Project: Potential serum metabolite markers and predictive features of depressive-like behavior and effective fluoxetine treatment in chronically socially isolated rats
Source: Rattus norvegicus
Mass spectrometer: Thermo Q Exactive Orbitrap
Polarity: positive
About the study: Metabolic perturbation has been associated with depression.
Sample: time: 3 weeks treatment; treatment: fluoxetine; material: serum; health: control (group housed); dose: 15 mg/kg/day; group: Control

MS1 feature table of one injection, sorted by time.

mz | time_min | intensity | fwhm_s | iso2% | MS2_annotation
400.3411 | 5.80 | 1.2e7 | 13 | - | C23H46NO4+
81.0447 | 5.80 | 6.5e6 | 70 | - | C4H5N2+
61.0398 | 5.80 | 5.9e6 | 43 | - |
398.3253 | 5.80 | 1.8e6 | 17 | - | C23H44NO4+
253.0999 | 5.85 | 6.3e7 | 13 | 5 | C12H17N2O2S+
370.2940 | 5.91 | 1.7e6 | 13 | - | C21H40NO4+
219.1738 | 5.91 | 1.7e6 | 13 | - |
83.0602 | 5.96 | 1.1e8 | 33 | - |
294.1539 | 5.96 | 4.7e7 | 20 | 1 |
372.3097 | 5.96 | 5.0e6 | 13 | - | CAR 14:0, C21H41NO4 [M+H]+
276.1434 | 5.96 | 1.9e6 | 16 | - | C12H22NO6+
301.1709 | 6.02 | 2.9e6 | 33 | - |
344.2785 | 6.07 | 3.3e6 | 13 | - |
252.0779 | 6.13 | 1.4e7 | 13 | 33 | C13H15ClNO2+
104.1067 | 6.13 | 2.1e6 | 37 | - |
209.0723 | 6.29 | 3.1e6 | 13 | - | C12H14ClO+
226.0988 | 6.29 | 2.4e6 | 17 | 31 |
254.0935 | 6.35 | 1.6e7 | 20 | - | C13H17ClNO2+
256.0905 | 6.35 | 4.8e6 | 20 | 1 |
166.0720 | 6.46 | 1.3e7 | 13 | 1 |
240.0780 | 6.51 | 5.6e7 | 13 | 33 |
132.1016 | 6.51 | 5.0e6 | 50 | - | C6H14NO2+
195.0567 | 6.51 | 4.5e6 | 17 | 31 | C11H12ClO+
300.2886 | 6.51 | 4.1e6 | 13 | - |
177.0461 | 6.51 | 2.7e6 | 13 | 30 | C11H10Cl+
288.2159 | 6.51 | 2.3e6 | 13 | - |
205.0410 | 6.51 | 2.2e6 | 16 | 29 | C12H10ClO+
282.2781 | 6.51 | 2.0e6 | 13 | - |
83.0602 | 6.57 | 1.4e8 | 37 | - |
156.1380 | 6.57 | 9.2e6 | 10 | - |
61.0398 | 6.57 | 6.8e6 | 53 | - |
104.1067 | 6.57 | 4.7e6 | 13 | - | C5H14NO+
752.5565 | 6.68 | 2.2e6 | 13 | - | C43H79NO7P+
280.1384 | 6.79 | 1.1e7 | 17 | 2 | C11H22NO7+
61.0398 | 6.85 | 6.7e6 | 14 | - |
100.0755 | 6.85 | 4.8e6 | 110 | - | C5H10NO+
260.1850 | 6.85 | 4.0e6 | 14 | - |
246.1694 | 7.07 | 6.3e7 | 10 | 1 |
142.1223 | 7.13 | 1.3e7 | 13 | - | C8H16NO+
61.0398 | 7.13 | 7.2e6 | 46 | - |
